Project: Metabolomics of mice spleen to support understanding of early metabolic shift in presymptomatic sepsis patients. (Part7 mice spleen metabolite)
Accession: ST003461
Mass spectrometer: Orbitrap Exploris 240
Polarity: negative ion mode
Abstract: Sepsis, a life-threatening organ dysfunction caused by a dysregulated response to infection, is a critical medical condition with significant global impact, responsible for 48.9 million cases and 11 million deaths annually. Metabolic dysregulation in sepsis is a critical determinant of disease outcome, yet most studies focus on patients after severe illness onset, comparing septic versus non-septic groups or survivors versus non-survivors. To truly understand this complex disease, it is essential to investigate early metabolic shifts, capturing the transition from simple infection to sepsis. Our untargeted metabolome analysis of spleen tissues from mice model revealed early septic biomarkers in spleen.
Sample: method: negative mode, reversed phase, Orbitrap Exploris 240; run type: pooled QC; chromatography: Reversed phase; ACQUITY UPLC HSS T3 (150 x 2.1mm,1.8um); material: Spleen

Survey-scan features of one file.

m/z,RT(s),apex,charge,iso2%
400.182,301,7.5e4,-,-
419.010,301,6.5e4,-,-
344.052,301,6.2e4,-,-
385.106,301,5.8e4,-,-
324.168,302,4.1e5,1,-
439.195,302,4.0e5,-,-
245.097,302,1.4e5,-,-
315.204,302,5.7e4,-,-
358.047,302,1.5e5,-,-
385.257,302,1.4e5,-,-
345.214,302,9.4e4,-,-
469.205,302,5.7e4,-,-
357.225,303,6.3e4,-,-
420.098,303,6.0e4,-,-
241.119,303,5.8e4,-,-
413.004,304,4.3e5,1,17
589.073,304,2.1e5,-,-
571.131,304,2.0e5,-,-
557.137,304,1.7e5,-,-
588.254,304,1.5e5,-,-
135.032,304,1.5e5,-,-
335.061,304,1.5e5,-,-
326.057,304,1.4e5,-,-
635.079,304,1.1e5,-,-
588.066,304,1.1e5,-,-
366.998,304,1.0e5,-,-
205.035,304,9.8e4,-,-
408.002,304,8.7e4,-,-
431.063,304,8.5e4,-,-
383.043,304,6.6e4,-,-
387.225,304,6.0e4,-,-
411.996,304,4.5e5,-,-
391.939,304,4.0e5,1,58
401.967,304,2.3e5,1,33
512.929,304,8.5e4,-,-
360.071,304,6.9e4,-,-
851.511,305,1.1e5,-,-
943.979,306,1.6e5,2,-
400.257,306,1.6e5,-,-
386.155,306,1.5e5,-,-
679.080,306,6.6e4,-,-
102.949,306,2.6e5,-,-
357.251,306,1.8e5,-,-
332.194,306,1.5e5,-,-
415.231,306,9.2e4,1,-
345.178,306,7.9e4,-,-
301.152,306,7.1e4,-,-
366.016,306,5.6e4,-,-
396.077,307,4.9e5,-,-
486.221,307,1.8e5,1,-
345.080,307,1.8e5,-,-
427.007,307,1.2e5,-,-
318.061,307,1.0e5,-,-
350.072,307,7.5e4,-,-
382.010,307,6.8e4,-,-
332.031,308,2.8e5,-,-
322.003,308,1.9e5,-,-
311.974,308,1.7e5,-,-
190.018,308,1.3e5,-,-
324.168,308,1.1e5,-,-
313.971,308,9.8e4,-,-
594.254,308,8.4e4,-,-
329.183,308,8.1e4,-,-
359.230,308,6.8e4,-,-
432.124,308,6.3e4,-,-
286.026,308,5.9e4,-,-
327.986,308,4.7e5,-,-
301.050,308,2.4e5,-,-
300.042,308,2.4e5,-,-
326.998,308,1.9e5,-,-
291.021,308,1.8e5,-,-
554.222,308,1.7e5,-,-
456.168,308,1.6e5,-,-
290.013,308,1.6e5,-,-
317.094,308,1.1e5,-,-
328.995,308,1.1e5,-,-
344.051,308,1.0e5,-,-
414.034,308,9.1e4,-,-
202.122,308,8.2e4,-,-
334.023,308,7.8e4,-,-
342.052,308,7.4e4,-,-
404.005,308,7.0e4,-,-
269.112,308,6.9e4,-,-
359.024,308,6.4e4,-,-
446.980,308,6.4e4,-,-
348.995,308,6.3e4,-,-
293.018,308,5.9e4,-,-
237.088,309,4.5e5,1,-
309.113,309,1.8e5,-,-
385.257,309,1.5e5,-,-
164.836,309,1.3e5,-,-
332.147,309,1.0e5,-,-
730.940,309,5.7e4,2,-
294.110,310,4.8e5,-,-
376.066,310,2.9e5,-,-
217.866,310,1.8e5,-,-
423.037,310,1.5e5,-,-
378.039,310,1.1e5,-,-
413.008,310,1.1e5,-,-
187.861,310,1.0e5,-,-
402.980,310,9.0e4,-,-
207.837,310,7.6e4,-,-
375.188,310,7.0e4,-,-
205.840,310,6.7e4,-,-
404.976,310,6.4e4,-,-
465.210,310,9.0e4,1,-
366.215,310,7.1e4,-,-
273.065,310,6.7e4,-,-
303.084,310,6.6e4,-,-
212.104,311,3.1e5,1,-
419.064,311,9.6e4,-,-
235.082,311,6.9e4,-,-
401.216,311,6.4e4,-,-
242.115,311,6.0e4,-,-
375.944,312,4.3e5,1,59
365.071,312,3.8e5,1,-
411.920,312,2.3e5,-,-
287.055,312,2.1e5,-,-
413.917,312,1.9e5,-,-
337.137,312,1.9e5,-,-
319.066,312,1.9e5,-,-
320.146,312,1.5e5,-,-
343.198,312,1.4e5,-,-
288.157,312,9.0e4,-,-
399.008,312,8.1e4,-,-
415.914,312,7.9e4,-,-
367.047,312,6.9e4,-,-
289.052,312,6.3e4,-,-
464.996,312,5.8e4,-,-
385.972,312,4.3e5,1,30
102.949,312,2.8e5,-,-
857.955,312,9.3e4,-,-
339.838,312,7.2e4,-,-
457.194,312,6.8e4,-,-
219.845,313,1.2e5,-,-
459.997,313,8.8e4,-,-
221.843,313,8.1e4,-,-
522.269,313,8.0e4,-,-
125.873,314,2.3e5,-,-
553.238,314,2.1e5,-,-
402.113,314,4.6e5,1,-
308.125,314,4.0e5,1,-
324.097,314,3.5e5,-,-
329.220,314,3.2e5,1,-
286.026,314,2.5e5,-,-
288.120,314,1.9e5,-,-
275.997,314,1.6e5,-,-
351.116,314,1.5e5,-,-
326.094,314,1.1e5,-,-
255.096,314,9.4e4,-,-
334.980,314,8.6e4,-,-
330.036,314,8.2e4,-,-
400.018,314,7.8e4,-,-
315.968,314,7.1e4,-,-
389.990,314,6.7e4,-,-
277.994,314,5.8e4,-,-
287.034,315,2.3e5,-,-
371.071,315,1.9e5,-,-
277.005,315,1.8e5,-,-
742.321,315,1.2e5,-,-
143.119,315,1.2e5,-,-
312.982,315,1.1e5,-,-
303.078,315,8.9e4,-,-
355.235,315,7.9e4,-,-
257.078,315,7.9e4,-,-
293.055,315,6.0e4,-,-
412.020,316,3.7e5,1,13
302.066,316,3.2e5,-,-
411.012,316,3.1e5,-,-
329.085,316,2.5e5,-,-
343.198,316,1.9e5,-,-
334.077,316,1.5e5,-,-
304.063,316,1.0e5,-,-
366.014,316,9.3e4,-,-
449.215,316,9.1e4,-,-
401.990,316,7.6e4,-,-
511.945,316,5.8e4,-,-
362.042,316,1.6e5,-,-
400.983,316,1.4e5,-,-
725.846,316,1.3e5,2,-
390.954,316,1.2e5,-,-
392.951,316,7.2e4,-,-
405.979,316,6.0e4,-,-
221.947,317,2.8e5,-,-
346.162,317,2.0e5,-,-
348.859,317,1.7e5,-,-
908.475,317,1.6e5,-,-
249.136,317,8.6e4,-,-
215.868,318,2.8e5,-,-
375.969,318,2.6e5,-,-
227.894,318,2.1e5,-,-
229.874,318,1.8e5,-,-
137.899,318,1.8e5,-,-
127.870,318,1.6e5,-,-
377.966,318,1.4e5,-,-
197.902,318,1.1e5,-,-
211.918,318,1.1e5,-,-
207.837,318,7.6e4,-,-
170.833,318,7.3e4,-,-
231.871,318,6.4e4,-,-
